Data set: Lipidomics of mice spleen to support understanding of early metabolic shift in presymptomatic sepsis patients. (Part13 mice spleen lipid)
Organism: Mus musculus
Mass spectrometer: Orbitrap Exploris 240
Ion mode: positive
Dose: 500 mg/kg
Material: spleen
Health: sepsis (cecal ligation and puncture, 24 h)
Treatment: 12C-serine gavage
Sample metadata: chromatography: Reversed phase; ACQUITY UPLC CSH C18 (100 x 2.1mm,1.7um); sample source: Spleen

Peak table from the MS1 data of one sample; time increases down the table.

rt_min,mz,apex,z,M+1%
3.20,597.116,4.4e5,1,57
3.20,769.671,3.1e5,-,-
3.21,798.699,1.8e6,1,44
3.21,593.158,1.4e6,1,56
3.21,642.174,4.9e5,1,55
3.21,797.703,4.1e5,-,-
3.21,716.401,4.0e5,1,56
3.21,671.243,3.9e5,-,-
3.21,579.105,3.6e5,1,59
3.22,656.226,1.2e6,-,-
3.22,772.464,5.3e5,1,69
3.23,505.178,1.9e6,1,44
3.23,449.115,1.5e6,1,23
3.23,564.251,8.3e5,1,48
3.23,635.128,7.4e5,1,52
3.23,686.236,6.2e5,1,62
3.23,379.282,4.4e5,-,-
3.23,527.159,2.4e5,-,-
3.24,658.203,1.3e6,1,63
3.24,632.170,9.5e5,1,31
3.24,403.277,5.8e5,1,30
3.24,672.219,4.9e5,1,60
3.24,549.416,4.7e5,2,85
3.24,359.029,4.5e5,1,34
3.24,651.101,4.3e5,1,47
3.24,543.133,3.7e5,1,50
3.24,482.405,3.5e5,-,-
3.24,570.458,2.5e5,-,-
3.25,630.171,1.6e6,-,-
3.25,631.174,1.1e6,-,-
3.25,391.284,8.7e5,1,29
3.25,464.373,6.9e5,1,39
3.25,413.266,6.7e5,1,24
3.25,324.362,5.3e5,1,23
3.25,436.342,4.3e5,-,-
3.25,566.463,3.6e5,-,-
3.25,523.097,3.2e5,1,46
3.25,438.379,2.6e5,-,-
3.25,595.134,2.5e5,1,52
3.26,447.099,2.3e6,1,36
3.26,559.131,1.3e6,-,-
3.26,537.148,6.5e5,-,-
3.26,415.037,5.7e5,1,43
3.26,429.240,2.7e5,-,-
3.27,503.107,2.1e6,1,53
3.27,582.207,1.6e6,1,51
3.27,575.105,1.3e6,1,47
3.27,596.223,9.1e5,1,48
3.27,560.132,7.4e5,1,56
3.27,360.363,4.7e5,-,-
3.27,505.085,4.0e5,1,36
3.27,527.403,3.6e5,2,74
3.27,976.533,2.7e5,1,71
3.27,539.147,2.5e5,-,-
3.28,524.129,1.9e6,1,53
3.28,507.103,1.4e6,1,50
3.28,778.211,1.2e6,-,-
3.28,779.212,9.3e5,1,77
3.28,470.421,8.9e5,1,33
3.28,657.227,6.8e5,1,52
3.28,632.195,4.2e5,-,-
3.28,431.068,2.8e5,1,38
3.29,568.192,1.5e6,1,51
3.29,521.117,1.1e6,1,44
3.29,552.447,4.0e5,-,-
3.29,649.124,3.5e5,1,61
3.29,764.159,3.3e5,1,65
3.29,633.150,2.9e5,1,49
3.31,505.390,2.5e5,2,59
3.31,522.436,2.4e5,-,-
3.33,259.190,2.5e6,1,16
3.33,430.389,1.6e6,1,27
3.33,409.272,1.5e6,1,24
3.33,241.180,4.9e5,-,-
3.33,388.342,4.5e5,-,-
3.33,763.606,3.4e5,-,-
3.34,840.160,3.3e5,1,57
3.34,602.432,2.7e5,1,37
3.34,282.905,2.6e5,-,-
3.34,414.358,2.4e5,-,-
3.35,593.158,8.6e5,1,52
3.35,508.421,3.0e5,-,-
3.36,593.403,5.8e5,1,36
3.37,588.447,8.3e5,1,37
3.37,644.511,6.6e5,1,37
3.39,778.211,6.1e5,1,69
3.39,524.130,3.3e5,1,53
3.41,452.446,1.1e6,1,29
3.42,340.285,3.6e5,2,50
3.43,506.209,6.3e5,1,46
3.43,461.151,5.3e5,1,40
3.43,298.082,4.3e5,-,-
3.43,281.051,3.3e5,1,22
3.43,679.562,2.8e5,1,58
3.43,221.084,2.8e5,-,-
3.44,656.226,2.3e6,1,57
3.44,297.082,2.2e6,-,-
3.44,355.070,1.4e6,1,30
3.44,299.062,1.0e6,-,-
3.44,499.107,3.2e5,1,35
3.44,299.078,2.8e5,-,-
3.44,239.095,2.6e5,-,-
3.45,593.158,1.5e6,1,47
3.45,431.068,1.2e6,1,41
3.45,670.242,6.7e5,1,65
3.45,611.168,6.3e5,1,54
3.45,649.124,5.2e5,1,51
3.45,684.258,4.4e5,1,69
3.45,429.089,3.9e5,1,42
3.45,679.423,3.8e5,1,43
3.45,633.148,3.3e5,-,-
3.45,759.566,3.0e5,1,53
3.46,595.135,1.9e6,1,56
3.46,635.128,1.8e6,1,47
3.46,672.219,1.6e6,1,50
3.46,521.118,1.4e6,1,42
3.46,651.102,1.2e6,1,60
3.46,686.234,5.4e5,1,60
3.46,523.095,4.3e5,1,39
3.46,640.231,2.5e5,1,50
3.46,468.389,2.4e5,-,-
3.47,788.551,3.3e5,1,45
3.48,756.505,4.5e5,1,39
3.48,812.567,3.7e5,1,55
3.51,512.467,5.5e5,1,33
3.51,485.318,2.4e5,1,34
3.53,558.406,5.7e5,1,39
3.53,690.140,4.9e5,1,61
3.55,518.376,7.2e5,1,34
3.56,546.407,2.7e6,1,39
3.56,473.318,1.8e6,1,29
3.56,532.392,3.0e5,-,-
3.57,584.452,7.6e5,1,34
3.57,559.074,6.1e5,1,46
3.57,503.107,5.0e5,1,54
3.57,631.194,3.7e5,1,41
3.57,350.892,2.4e5,-,-
3.58,566.176,2.9e6,1,50
3.58,299.062,1.5e6,-,-
3.58,580.192,9.1e5,1,42
3.58,281.052,3.3e5,1,29
3.58,300.061,3.1e5,-,-
3.58,225.043,3.0e5,-,-
3.59,688.198,3.3e5,1,55
3.61,478.178,7.7e5,1,41
3.61,355.070,7.1e5,1,23
3.64,362.298,2.3e6,2,53
3.65,688.162,4.3e5,1,71
3.65,694.417,3.8e5,1,41
3.66,562.402,1.5e6,1,36
3.66,534.371,3.3e5,1,37
3.67,489.313,6.6e5,1,28
3.69,481.284,2.0e6,1,33
3.69,560.423,1.3e6,-,-
3.69,497.258,9.6e5,-,-
3.69,502.344,6.7e5,-,-
3.69,403.240,4.4e5,-,-
3.69,490.344,3.7e5,-,-
3.70,546.407,1.0e6,-,-
3.74,651.146,1.8e6,-,-
3.75,285.010,2.6e6,-,-
3.75,519.139,2.4e6,-,-
3.75,268.979,2.0e6,-,-
3.75,746.222,1.7e6,-,-
3.75,227.022,1.5e6,-,-
3.76,716.230,2.6e6,1,63
3.76,227.452,1.8e6,-,-
3.76,281.051,1.3e6,-,-
3.79,633.151,2.5e6,1,52
3.79,521.119,1.8e6,-,-
3.79,649.123,1.7e6,1,67
3.79,522.119,1.4e6,-,-
3.79,671.243,8.1e5,-,-
3.80,656.227,2.8e6,1,42
3.80,670.242,9.3e5,-,-
3.82,388.394,1.0e6,-,-
3.82,558.406,3.9e5,1,38
3.82,350.892,2.5e5,-,-
3.84,499.333,1.9e6,1,39
3.84,354.409,1.8e6,1,25
3.84,224.128,8.2e5,-,-
3.84,720.874,3.0e5,-,-
3.86,544.391,8.2e5,1,41
3.86,389.397,3.0e5,-,-
3.86,442.425,2.6e5,-,-
3.88,419.350,3.2e5,-,-
3.89,669.153,4.5e5,1,67
3.89,709.146,3.8e5,1,46
3.93,360.324,1.8e6,1,23
3.93,860.544,1.2e6,1,57
3.93,560.423,6.8e5,1,38
3.93,422.294,5.7e5,1,27
3.93,321.315,5.2e5,1,34
3.93,487.334,3.7e5,1,26
3.93,697.658,3.3e5,1,63
3.95,744.224,3.7e5,1,67
3.95,716.193,3.4e5,1,48
4.01,886.559,3.8e5,1,58
4.02,214.918,2.6e5,-,-
4.02,236.168,2.5e5,-,-
